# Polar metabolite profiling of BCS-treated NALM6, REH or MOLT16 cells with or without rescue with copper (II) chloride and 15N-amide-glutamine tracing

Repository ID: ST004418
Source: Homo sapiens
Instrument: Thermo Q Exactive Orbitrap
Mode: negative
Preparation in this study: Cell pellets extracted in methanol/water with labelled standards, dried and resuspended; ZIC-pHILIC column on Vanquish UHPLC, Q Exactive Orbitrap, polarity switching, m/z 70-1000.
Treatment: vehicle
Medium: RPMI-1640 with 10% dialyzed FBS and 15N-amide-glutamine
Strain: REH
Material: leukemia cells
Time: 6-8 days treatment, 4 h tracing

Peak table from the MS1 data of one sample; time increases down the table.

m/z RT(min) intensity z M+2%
137.037 8.83 2.3e5 - -
152.037 8.83 2.2e5 - -
141.032 8.83 2.1e5 - -
139.025 8.83 1.8e5 - -
130.053 8.86 2.3e6 - -
197.023 8.86 1.4e6 - -
152.990 8.86 1.2e6 - -
75.009 8.86 1.1e6 - -
133.016 8.86 9.7e5 - -
138.988 8.86 8.6e5 - -
144.008 8.86 7.0e5 - -
353.070 8.86 6.8e5 1 -
206.032 8.86 6.6e5 - -
200.999 8.86 5.1e5 - -
331.089 8.86 4.4e5 - -
215.057 8.86 4.2e5 - -
229.987 8.86 4.1e5 - -
319.100 8.86 3.2e5 - -
275.014 8.86 3.1e5 - -
122.993 8.86 3.0e5 - -
223.000 8.86 2.7e5 - -
110.993 8.86 2.4e5 - -
122.027 8.86 2.3e5 - -
156.014 8.86 2.3e5 - -
257.100 8.86 2.1e5 - -
216.994 8.86 1.9e5 - -
114.021 8.86 1.9e5 - -
153.021 8.86 1.9e5 - -
151.982 8.86 1.8e5 - -
172.027 8.86 1.8e5 - -
343.049 8.86 1.6e5 - -
327.058 8.86 1.6e5 - -
255.234 8.88 6.0e5 1 -
362.994 8.88 3.0e5 1 -
350.976 8.88 2.5e5 - -
99.009 8.88 2.3e6 - -
336.063 8.88 2.1e6 - -
308.068 8.88 1.9e6 - -
209.031 8.88 1.9e6 - -
145.022 8.88 1.7e6 - -
